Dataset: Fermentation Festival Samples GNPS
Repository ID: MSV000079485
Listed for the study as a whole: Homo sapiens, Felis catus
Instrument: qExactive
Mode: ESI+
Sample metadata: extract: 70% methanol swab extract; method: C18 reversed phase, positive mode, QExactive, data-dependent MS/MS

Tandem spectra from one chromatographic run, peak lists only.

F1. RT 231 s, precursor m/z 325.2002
(289.180,100) (325.199,83) (123.081,67) (307.189,65) (135.021,63) (151.075,60) (125.096,58) (137.096,55) (163.111,54) (107.086,54) (153.091,51) (261.184,51) (145.101,45) (109.101,40) (149.096,40) (167.107,37) (191.106,36) (155.107,35) (119.086,34) (109.065,34) (135.080,34) (165.091,33) (179.106,32) (111.081,32) (271.168,31) (151.111,31) (133.101,30) (163.075,29) (193.122,28) (121.102,27) (105.070,26) (121.065,26) (173.096,26) (247.169,23) (161.096,23) (205.123,21)

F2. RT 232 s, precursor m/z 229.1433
(109.101,100) (229.142,39) (173.117,25) (155.070,13) (155.107,13) (212.065,10) (119.086,9) (137.096,5) (111.081,4) (109.065,3) (127.075,2) (125.096,2) (107.086,1) (111.044,1) (137.059,1) (200.917,1)

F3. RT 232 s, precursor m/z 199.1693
(163.148,100) (107.086,54) (121.101,44) (181.158,28) (111.117,26) (125.096,23) (111.081,21) (109.101,17) (135.117,16) (100.076,13) (123.117,10) (139.112,10) (153.127,7) (158.154,7) (140.047,6) (106.992,5) (157.101,5) (115.075,5) (158.003,3) (111.044,3) (181.122,3) (139.075,3) (125.003,2) (137.132,2) (113.096,2) (127.112,2) (139.148,2) (163.111,2) (181.086,2) (101.060,2) (153.091,2) (121.066,2) (139.039,1) (193.948,1)

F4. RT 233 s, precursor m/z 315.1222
(209.060,100) (253.086,80) (149.060,16) (105.034,5) (153.070,4) (109.101,3) (181.064,3) (125.096,3) (152.062,2) (297.262,2) (111.080,2) (107.086,2) (121.101,1) (135.117,1) (123.117,1) (109.065,1) (121.065,1) (127.075,1)

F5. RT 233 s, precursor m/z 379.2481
(209.117,100) (127.112,94) (125.096,65) (379.247,61) (153.091,59) (155.106,55) (109.065,53) (133.101,50) (147.117,49) (135.081,47) (145.101,47) (151.112,46) (123.081,43) (121.101,41) (107.086,41) (109.101,40) (111.081,36) (165.127,36) (149.096,35) (361.238,35) (163.112,34) (105.070,33) (191.106,32) (119.086,32) (121.065,31) (343.225,31) (141.091,30) (167.107,29) (125.060,28) (193.159,27) (131.086,26) (127.076,25) (361.198,24) (165.091,16) (159.117,15) (221.152,15)

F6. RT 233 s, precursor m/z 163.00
(139.982,100) (105.034,25) (116.966,21) (107.086,2) (145.064,1) (121.101,1) (131.049,1)

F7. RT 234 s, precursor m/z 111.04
(111.081,100) (111.044,37)

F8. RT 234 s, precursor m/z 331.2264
(331.226,100) (313.216,37) (109.101,20) (249.185,18) (271.205,17) (121.101,16) (277.217,16) (107.086,16) (295.203,14) (133.101,14) (135.117,11) (147.117,11) (175.112,10) (289.216,10) (119.086,9) (159.117,9) (149.133,9) (253.195,8) (149.096,8) (125.096,8) (123.081,8) (145.100,8) (259.204,8) (151.112,8) (203.106,7) (157.101,7) (137.095,7) (161.096,7) (213.163,7) (215.143,6) (113.097,6) (135.080,6) (123.117,4) (173.132,4) (171.117,4) (163.112,4)

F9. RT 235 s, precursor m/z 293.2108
(293.211,100) (275.200,88) (149.096,56) (107.086,47) (163.111,46) (151.112,44) (133.101,42) (147.117,40) (123.081,38) (111.081,35) (109.102,34) (159.117,33) (105.070,31) (121.101,31) (119.086,31) (123.042,30) (137.096,29) (145.101,29) (127.112,28) (165.127,28) (177.128,27) (257.189,27) (135.117,26) (131.086,25) (125.096,25) (109.065,24) (135.080,22) (173.132,21) (223.132,18) (177.089,17) (165.091,15) (247.205,14) (201.127,14) (147.080,14) (187.112,13) (161.096,13)

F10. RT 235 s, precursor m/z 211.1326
(211.133,100) (111.044,92) (193.122,89) (149.060,84) (133.101,73) (175.148,70) (105.034,44) (170.067,42) (175.112,40) (113.060,38) (119.086,34) (179.072,32) (153.091,32) (147.117,30) (135.117,29) (157.101,26) (105.070,25) (193.158,19) (109.065,19) (141.127,18) (131.086,18) (125.096,18) (107.086,17) (111.081,16) (123.117,16) (151.112,15) (129.070,14) (121.101,14) (107.049,13) (123.080,12) (109.101,12) (101.060,11) (165.127,11) (135.080,9) (165.091,8) (137.096,8)

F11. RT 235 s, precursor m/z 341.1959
(149.060,100) (305.175,56) (153.091,43) (105.034,42) (107.086,33) (167.106,27) (125.096,26) (109.101,24) (287.163,23) (123.080,21) (277.180,20) (119.086,19) (135.117,19) (133.101,18) (109.065,16) (135.080,15) (149.096,15) (107.049,15) (263.164,14) (111.081,14) (121.101,13) (137.096,13) (259.168,12) (183.138,12) (155.106,12) (125.060,11) (151.112,11) (141.091,11) (323.185,11) (341.193,11) (305.210,9) (137.059,7) (163.112,7) (147.117,7) (281.175,6) (193.122,6)

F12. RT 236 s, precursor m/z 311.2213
(293.210,100) (275.200,62) (163.111,52) (125.096,48) (109.101,35) (149.096,28) (107.086,28) (139.112,26) (151.112,25) (133.101,23) (121.101,23) (119.086,21) (223.133,19) (195.137,19) (135.117,19) (177.127,19) (123.081,19) (155.106,17) (131.085,17) (145.101,16) (147.117,16) (137.096,16) (257.190,15) (111.081,15) (153.091,15) (159.117,14) (189.112,14) (105.070,13) (193.122,12) (247.205,12) (165.127,11) (161.096,11) (167.106,11) (311.219,10) (109.065,10) (135.080,9)

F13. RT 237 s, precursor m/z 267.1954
(249.184,100) (121.101,82) (181.122,77) (107.086,64) (133.101,63) (135.117,57) (137.096,55) (249.148,48) (163.111,45) (209.117,44) (151.112,40) (123.081,40) (147.116,39) (109.102,36) (119.085,35) (139.112,34) (125.096,33) (231.174,32) (203.179,32) (105.070,31) (167.106,31) (231.137,30) (109.065,29) (149.096,29) (191.107,28) (111.081,28) (135.080,27) (161.132,25) (189.127,24) (165.127,24) (131.085,23) (207.137,21) (171.117,20) (267.196,18) (221.154,18) (127.076,12)

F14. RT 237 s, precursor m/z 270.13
(252.115,100) (212.083,53) (176.143,45) (184.052,10) (194.073,6) (136.112,3) (158.095,1) (119.085,1)

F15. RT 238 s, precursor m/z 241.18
(125.096,100) (107.086,71) (143.107,20) (194.944,10) (121.101,6) (217.959,6) (223.169,5) (163.112,5) (109.102,4) (223.133,4) (181.122,4) (181.159,4) (135.117,3) (195.138,3) (113.060,3) (105.070,3) (205.159,3) (111.081,2) (109.065,2) (135.080,1) (125.060,1) (139.112,1) (163.148,1) (127.075,1) (119.086,1) (195.175,1) (123.117,1) (149.096,1) (205.122,1) (133.101,1) (153.092,1) (199.169,1) (227.127,1) (123.081,1) (159.117,1) (187.147,1)

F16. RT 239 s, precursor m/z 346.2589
(293.211,100) (211.133,89) (193.122,70) (125.096,34) (163.111,32) (189.112,26) (275.200,25) (157.122,21) (109.101,18) (141.091,18) (149.096,16) (139.112,15) (123.081,15) (175.112,13) (195.138,13) (107.086,13) (155.106,11) (133.101,11) (173.117,11) (147.117,10) (111.081,10) (121.101,10) (153.091,10) (151.111,9) (223.133,8) (257.190,8) (177.127,7) (157.101,7) (105.070,7) (171.101,6) (137.096,6) (119.086,6) (247.205,6) (311.222,5) (165.127,5) (179.070,5)

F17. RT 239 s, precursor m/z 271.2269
(217.195,100) (133.101,60) (161.132,56) (147.117,55) (109.101,50) (135.117,49) (111.117,48) (121.101,44) (235.205,43) (119.086,41) (107.086,36) (151.112,32) (105.070,28) (253.119,28) (123.117,27) (165.127,26) (175.148,24) (137.132,24) (139.112,21) (137.096,20) (149.133,18) (111.081,18) (179.143,17) (151.148,16) (193.195,16) (123.080,15) (125.132,14) (153.127,13) (125.096,13) (109.065,12) (213.087,12) (177.146,12) (191.179,10) (127.112,10) (113.096,8) (193.159,8)

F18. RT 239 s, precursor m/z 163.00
(139.982,100) (105.034,28) (116.966,24) (131.049,1) (107.086,1) (145.065,1) (121.101,1)

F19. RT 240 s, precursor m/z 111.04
(105.045,100)

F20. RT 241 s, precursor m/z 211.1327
(193.122,100) (175.112,52) (157.101,44) (211.133,42) (147.117,37) (119.086,34) (133.101,27) (105.070,25) (131.086,24) (111.081,20) (129.070,18) (149.096,15) (121.101,14) (107.086,14) (149.060,12) (175.147,11) (113.060,11) (109.065,10) (107.049,10) (147.080,9) (111.044,9) (165.127,7) (109.101,6) (105.034,6) (123.080,5) (137.096,5) (125.096,5) (193.159,5) (123.117,4) (133.065,4) (141.127,4) (142.078,4) (135.117,3) (145.101,2) (151.112,2) (115.054,1)

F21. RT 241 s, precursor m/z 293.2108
(293.210,100) (151.112,58) (275.200,23) (163.112,18) (177.127,15) (149.096,14) (223.133,13) (165.127,11) (187.112,9) (107.086,9) (133.101,9) (109.101,9) (119.086,9) (145.101,8) (147.117,8) (137.096,8) (123.080,7) (121.101,7) (125.096,7) (159.117,6) (257.190,6) (131.085,6) (105.070,6) (111.081,6) (127.112,6) (135.117,6) (153.091,5) (205.122,5) (135.080,5) (109.065,4) (229.195,4) (161.096,4) (155.106,4) (247.206,4) (191.143,3) (141.091,3)

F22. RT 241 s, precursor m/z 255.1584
(195.138,100) (109.101,16) (139.075,11) (151.148,11) (149.133,11) (167.143,8) (191.143,7) (137.096,6) (125.096,4) (153.091,4) (193.158,4) (151.111,4) (123.081,4) (135.117,4) (107.086,4) (255.159,3) (111.081,3) (135.080,3) (209.153,3) (175.148,3) (237.149,3) (123.117,2) (121.101,2) (177.127,2) (119.086,2) (219.137,1) (163.148,1)

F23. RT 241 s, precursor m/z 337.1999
(337.198,100) (149.096,16) (125.096,16) (151.112,15) (109.065,12) (107.086,12) (319.189,12) (109.101,12) (119.086,12) (163.111,10) (121.101,10) (133.101,10) (167.106,10) (175.112,10) (123.080,9) (301.180,9) (153.091,6) (131.085,6) (147.080,6) (165.090,6) (145.101,6) (151.075,5) (111.081,5) (165.128,5) (137.096,5) (301.215,5) (159.117,5) (105.070,5) (135.080,5) (127.112,4) (209.116,4) (207.138,4) (181.122,4) (137.059,4) (211.093,4) (291.194,4)

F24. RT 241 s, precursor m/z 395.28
(125.096,100) (127.112,72) (155.106,55) (165.127,52) (189.127,46) (209.153,42) (221.153,38) (107.086,36) (193.159,31) (123.081,30) (191.143,30) (151.112,29) (109.101,28) (149.096,26) (173.132,26) (359.260,24) (121.101,23) (133.101,23) (147.117,23) (163.112,23) (207.138,20) (145.101,20) (127.076,20) (135.080,19) (277.215,19) (141.091,19) (377.270,19) (183.138,18) (137.096,18) (109.065,18) (105.070,18) (119.085,15) (169.122,14) (171.115,13) (153.091,13) (111.081,13)

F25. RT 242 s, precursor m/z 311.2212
(293.211,100) (275.200,52) (139.112,38) (163.112,36) (125.096,34) (109.101,33) (151.112,32) (177.127,21) (107.086,20) (195.138,18) (119.086,18) (155.107,17) (149.096,16) (223.133,15) (165.127,15) (137.096,14) (121.101,13) (145.101,13) (133.101,13) (131.085,12) (159.117,12) (193.122,11) (123.080,11) (135.117,11) (153.091,10) (135.080,10) (311.219,10) (257.190,10) (189.112,10) (167.107,10) (161.096,10) (247.206,9) (147.117,9) (105.070,9) (111.081,9) (171.102,8)

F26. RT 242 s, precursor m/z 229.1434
(193.122,100) (211.133,68) (175.112,27) (157.101,22) (147.117,17) (111.081,15) (109.101,14) (119.086,12) (133.101,9) (131.086,9) (229.141,9) (149.096,8) (105.070,8) (129.070,7) (121.101,7) (165.127,5) (107.086,4) (176.152,4) (109.065,3) (107.049,3) (147.080,3) (137.096,2) (125.096,2) (111.044,2) (173.117,2) (113.060,2) (110.105,2) (123.080,2) (155.106,2) (123.117,2) (133.065,1) (151.111,1) (142.078,1)

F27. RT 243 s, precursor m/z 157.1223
(139.112,100) (157.122,88) (121.101,49) (111.117,12) (111.081,8) (101.060,7) (139.075,6) (115.964,5) (129.070,5) (115.075,4) (115.112,3) (142.077,1) (139.039,1)

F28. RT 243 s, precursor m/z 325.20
(289.181,100) (307.190,96) (325.199,84) (261.184,60) (107.086,56) (125.096,54) (137.096,52) (163.111,51) (209.117,51) (179.107,48) (271.170,46) (109.101,45) (191.106,44) (121.102,43) (149.096,41) (155.107,40) (153.091,40) (135.080,39) (193.122,36) (111.081,36) (151.112,34) (109.065,34) (105.070,34) (123.080,34) (119.086,32) (243.174,31) (133.101,31) (223.133,29) (145.101,27) (308.295,26) (165.091,26) (161.096,25) (279.195,25) (173.096,25) (163.075,24) (167.107,23)

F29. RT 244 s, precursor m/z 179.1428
(179.142,100) (161.132,61) (119.086,41) (133.101,36) (109.102,31) (105.070,21) (161.096,20) (147.044,18) (121.101,16) (119.050,16) (107.086,14) (123.117,13) (137.096,13) (151.075,13) (137.059,12) (135.044,12) (135.117,12) (151.112,8) (123.080,7) (155.975,6) (135.080,4) (109.065,4) (121.065,4) (151.980,3) (103.957,3)

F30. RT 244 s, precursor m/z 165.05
(121.028,100) (141.978,48) (118.963,6) (116.966,5) (119.086,4) (139.982,3) (123.081,3) (147.080,3) (147.117,2) (109.101,2) (105.070,2) (137.096,2) (109.065,2) (107.086,2) (121.101,2) (111.044,1) (105.034,1) (100.953,1)

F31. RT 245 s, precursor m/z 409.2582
(409.256,100) (125.096,21) (123.081,17) (107.086,15) (119.086,15) (149.096,14) (109.101,14) (163.112,12) (161.096,12) (159.044,11) (133.102,11) (109.065,11) (145.101,11) (155.107,10) (165.091,10) (127.112,10) (391.250,6) (125.060,6) (205.123,6) (257.045,6) (137.096,6) (167.106,5) (111.081,5) (141.091,5) (151.112,5) (151.075,5) (147.117,5) (121.101,5) (127.076,5) (373.238,4) (179.107,4) (161.132,4) (135.080,4) (355.226,4) (121.065,4) (189.128,4)

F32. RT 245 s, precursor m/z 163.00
(139.982,100) (105.034,24) (116.966,23) (131.049,6) (103.055,2) (145.065,2) (107.086,1)

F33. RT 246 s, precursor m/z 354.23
(354.233,100) (336.222,10) (277.142,1) (349.216,1) (294.244,1) (336.185,1) (240.129,1) (318.211,1) (239.126,1)

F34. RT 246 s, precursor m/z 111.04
(111.081,100) (111.044,38)

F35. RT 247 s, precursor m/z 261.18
(163.075,100) (177.091,55) (137.060,37) (131.049,15) (145.064,14) (149.023,12) (191.106,7) (159.081,6) (173.095,5) (229.158,4) (103.055,4) (117.070,3) (131.085,3) (121.101,3) (133.101,3) (159.117,3) (151.075,3) (243.210,3) (187.112,2) (107.085,2) (133.065,1) (105.070,1) (145.101,1) (121.065,1) (215.179,1) (201.128,1) (109.101,1) (205.049,1) (123.080,1)

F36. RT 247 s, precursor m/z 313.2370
(141.127,100) (277.216,93) (295.226,69) (169.122,40) (135.117,28) (163.112,25) (109.101,24) (125.096,19) (151.112,19) (161.132,19) (107.086,18) (121.101,17) (127.112,17) (259.205,15) (179.143,15) (133.101,15) (153.127,15) (145.101,12) (119.086,10) (149.132,9) (165.127,9) (105.070,9) (147.117,9) (181.122,8) (171.117,7) (189.112,7) (231.210,7) (111.081,7) (175.147,7) (123.117,7) (241.195,7) (171.101,5) (135.080,5) (249.222,5) (221.153,4) (137.096,4)

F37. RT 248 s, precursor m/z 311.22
(293.211,100) (275.200,78) (139.112,74) (109.101,61) (155.107,49) (151.112,41) (177.127,36) (137.096,34) (119.086,32) (125.096,32) (133.101,29) (107.086,27) (159.117,25) (163.112,24) (149.096,24) (179.106,23) (161.096,22) (121.101,22) (147.117,19) (141.091,18) (135.117,17) (111.081,16) (127.112,16) (257.189,16) (131.085,16) (195.138,16) (135.080,14) (145.101,13) (247.205,13) (165.127,13) (229.194,12) (149.133,12) (105.070,11) (173.117,10) (123.080,10) (191.143,10)

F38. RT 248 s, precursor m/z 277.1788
(277.177,100) (177.091,88) (145.065,38) (137.060,23) (195.117,18) (213.127,18) (135.117,15) (121.101,12) (107.086,11) (149.132,10) (162.067,8) (117.070,7) (147.117,6) (185.133,5) (133.101,5) (109.101,5) (259.205,5) (119.086,5) (129.070,4) (123.117,4) (163.111,4) (105.070,4) (223.112,4) (163.075,4) (157.065,4) (259.169,4) (161.132,4) (131.049,4) (175.075,3) (145.101,3) (171.117,3) (143.085,3) (167.085,3) (159.117,3) (241.195,3) (205.101,2)

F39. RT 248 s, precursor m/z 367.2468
(275.200,100) (149.096,47) (107.086,34) (147.117,27) (133.101,27) (125.096,26) (109.101,25) (119.086,24) (163.111,22) (137.096,22) (107.049,19) (105.070,18) (175.112,18) (121.101,17) (131.085,16) (177.128,16) (257.189,16) (191.143,15) (349.198,13) (173.132,13) (145.101,13) (229.195,12) (161.132,12) (151.112,11) (135.080,11) (165.128,10) (187.112,10) (247.205,10) (111.081,10) (159.117,10) (153.091,9) (123.080,8) (121.065,8) (117.070,8) (135.117,8) (205.122,7)

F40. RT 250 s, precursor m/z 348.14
(165.055,100) (149.060,88) (121.029,13) (105.034,9) (173.117,6) (155.106,6) (109.102,4) (277.215,1)
